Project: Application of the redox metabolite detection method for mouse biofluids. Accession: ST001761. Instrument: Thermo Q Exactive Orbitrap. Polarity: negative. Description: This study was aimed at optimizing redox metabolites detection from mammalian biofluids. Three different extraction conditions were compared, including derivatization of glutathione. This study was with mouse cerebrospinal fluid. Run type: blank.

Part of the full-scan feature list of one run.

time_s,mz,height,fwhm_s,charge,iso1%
462,291.160,1.1e4,12,-,-
463,206.047,2.2e4,9,-,-
463,139.077,1.9e4,29,-,-
463,169.135,1.8e4,15,-,-
463,130.096,1.6e4,56,-,-
463,197.097,1.4e4,9,-,-
463,120.972,1.3e4,17,-,-
463,135.082,1.2e4,6,-,-
463,241.181,1.1e4,15,-,-
465,227.129,1.9e4,5,-,-
465,197.155,1.8e4,24,-,-
465,108.022,1.6e4,20,-,-
465,143.035,1.6e4,6,-,-
465,239.129,1.5e4,5,-,-
465,438.866,1.3e4,5,-,-
465,121.066,1.3e4,21,-,-
466,102.064,1.9e4,29,-,-
466,280.207,1.9e4,6,-,-
466,114.020,1.9e4,9,-,-
466,108.046,1.8e4,9,-,-
466,225.149,1.7e4,5,-,-
466,309.280,1.5e4,5,-,-
468,460.330,1.9e4,6,-,-
468,376.861,1.9e4,6,-,-
468,94.038,1.8e4,15,-,-
468,89.061,1.7e4,20,-,-
468,72.970,1.4e4,17,-,-
468,373.063,1.3e4,6,-,-
468,410.825,1.2e4,6,-,-
470,144.976,2.6e4,104,-,-
470,132.868,2.2e4,27,-,-
470,212.075,2.1e4,8,-,-
470,141.056,1.9e4,50,-,-
470,240.059,1.6e4,8,-,-
470,286.922,1.4e4,20,-,-
470,238.128,1.3e4,11,-,-
470,235.954,1.3e4,6,-,-
470,267.144,1.2e4,8,-,-
471,75.045,2.0e4,6,-,-
471,207.103,1.7e4,8,-,-
471,153.031,1.6e4,9,-,-
471,125.024,1.4e4,9,-,-
471,275.935,1.2e4,17,-,-
473,145.014,2.4e4,47,-,-
473,236.105,1.5e4,21,-,-
473,251.148,1.3e4,6,-,-
473,215.129,1.3e4,9,-,-
473,164.035,1.2e4,12,-,-
473,78.967,1.2e4,17,-,-
474,440.860,1.8e4,5,-,-
474,233.924,1.7e4,5,-,-
474,156.953,1.7e4,8,-,-
474,94.030,1.6e4,6,-,-
474,105.936,1.3e4,9,-,-
476,208.935,2.5e4,26,-,-
476,337.206,2.0e4,7,-,-
476,213.150,1.8e4,8,-,-
476,206.047,1.7e4,8,-,-
476,159.973,1.4e4,6,-,-
476,252.073,1.2e4,38,-,-
476,84.991,1.2e4,11,-,-
477,191.129,1.8e4,20,-,-
477,143.035,1.7e4,6,-,-
477,113.097,1.6e4,29,-,-
477,283.256,1.6e4,18,-,-
477,139.015,1.5e4,8,-,-
477,156.955,1.4e4,6,-,-
477,359.892,1.3e4,12,-,-
477,225.025,1.3e4,8,-,-
477,89.043,1.3e4,6,-,-
477,305.249,1.3e4,8,-,-
477,180.067,1.2e4,6,-,-
479,372.067,2.1e4,10,-,-
479,173.046,1.7e4,8,-,-
479,250.152,1.6e4,15,-,-
479,221.155,1.5e4,4,-,-
479,86.025,1.4e4,11,-,-
480,460.848,1.8e4,15,-,-
480,134.865,1.8e4,11,-,-
480,344.853,1.8e4,9,-,-
480,292.891,1.7e4,8,-,-
480,80.012,1.6e4,36,-,-
480,170.997,1.6e4,17,-,-
480,182.964,1.5e4,27,-,-
480,166.015,1.5e4,15,-,-
480,227.165,1.5e4,5,-,-
480,153.031,1.3e4,15,-,-
480,242.176,1.2e4,6,-,-
480,153.056,1.1e4,9,-,-
482,166.023,2.6e4,75,-,-
482,219.940,2.1e4,11,-,-
482,130.087,1.7e4,18,-,-
482,120.045,1.5e4,26,-,-
482,373.064,1.2e4,8,-,-
483,233.191,2.6e4,12,-,-
483,191.020,2.2e4,24,-,-
483,172.970,1.6e4,15,-,-
485,114.020,2.0e4,20,-,-
485,224.028,1.8e4,6,-,-
485,113.036,1.7e4,12,-,-
485,126.092,1.7e4,12,-,-
485,109.029,1.1e4,9,-,-
486,426.860,2.3e4,30,-,-
486,108.045,1.7e4,8,-,-
486,201.077,1.6e4,9,-,-
486,321.211,1.5e4,5,-,-
486,94.038,1.4e4,11,-,-
486,181.087,1.3e4,14,-,-
486,167.108,1.2e4,8,-,-
486,292.192,1.2e4,11,-,-
488,112.040,2.5e4,20,-,-
488,94.984,2.3e4,6,-,-
488,163.077,2.1e4,54,-,-
488,139.077,2.0e4,6,-,-
488,139.015,1.6e4,8,-,-
488,288.887,1.6e4,15,-,-
488,466.988,1.4e4,14,-,-
489,137.987,1.9e4,24,-,-
489,156.952,1.7e4,11,-,-
489,173.118,1.7e4,21,-,-
489,225.150,1.5e4,12,-,-
489,242.176,1.4e4,8,-,-
489,90.028,1.3e4,9,-,-
489,130.051,1.2e4,8,-,-
489,253.145,1.2e4,8,-,-
491,234.933,2.7e4,8,-,-
491,165.997,2.2e4,63,-,-
491,170.082,1.9e4,17,-,-
491,221.155,1.8e4,6,-,-
491,126.020,1.7e4,15,-,-
491,109.029,1.4e4,15,-,-
491,126.056,1.3e4,6,-,-
492,166.066,2.5e4,27,-,-
492,123.045,2.1e4,17,-,-
492,227.129,1.7e4,8,-,-
492,114.936,1.3e4,8,-,-
492,438.866,1.3e4,19,-,-
492,182.964,1.3e4,8,-,-
492,215.092,1.2e4,9,-,-
494,96.970,2.5e4,39,-,-
494,116.035,2.4e4,38,-,-
494,191.129,2.0e4,36,-,-
494,310.902,1.5e4,9,-,-
494,299.913,1.3e4,21,-,-
494,315.058,1.2e4,8,-,-
495,156.955,2.5e4,24,-,-
495,213.143,2.3e4,62,-,-
495,126.092,2.0e4,11,-,-
495,221.118,1.7e4,11,-,-
495,192.103,1.6e4,35,-,-
495,224.028,1.6e4,5,-,-
495,367.359,1.3e4,11,-,-
495,128.997,1.3e4,9,-,-
495,116.072,1.3e4,11,-,-
497,94.984,2.3e4,15,-,-
497,77.970,2.1e4,53,-,-
497,213.150,2.0e4,20,-,-
497,313.931,1.8e4,7,-,-
497,238.128,1.4e4,4,-,-
497,94.030,1.4e4,6,-,-
497,121.066,1.3e4,17,-,-
497,94.038,1.3e4,6,-,-
497,179.071,1.3e4,8,-,-
497,254.919,1.3e4,23,-,-
498,410.825,1.5e4,9,-,-
498,75.045,1.5e4,12,-,-
498,148.962,1.2e4,8,-,-
499,394.965,2.7e4,6,-,-
500,166.066,2.2e4,38,-,-
500,125.024,1.6e4,30,-,-
500,89.043,1.6e4,23,-,-
500,151.051,1.5e4,26,-,-
500,241.056,1.3e4,15,-,-
500,130.051,1.3e4,6,-,-
500,72.970,1.3e4,23,-,-
500,136.974,1.2e4,6,-,-
501,137.987,2.2e4,15,-,-
501,123.056,2.1e4,75,-,-
501,420.855,1.9e4,8,-,-
501,224.028,1.9e4,3,-,-
501,123.009,1.9e4,53,-,-
501,170.997,1.8e4,23,-,-
503,173.118,2.0e4,11,-,-
503,346.878,1.5e4,6,-,-
503,464.991,1.5e4,11,-,-
503,275.935,1.3e4,9,-,-
503,169.135,1.2e4,17,-,-
504,139.077,2.3e4,35,-,-
504,132.868,2.2e4,5,-,-
504,130.095,2.0e4,15,-,-
504,143.035,1.8e4,30,-,-
504,236.174,1.8e4,10,-,-
504,191.108,1.7e4,9,-,-
504,120.996,1.6e4,11,-,-
504,172.970,1.6e4,6,-,-
504,207.012,1.3e4,6,-,-
504,362.867,1.3e4,9,-,-
506,86.025,1.5e4,9,-,-
506,211.145,1.5e4,17,-,-
506,89.061,1.3e4,6,-,-
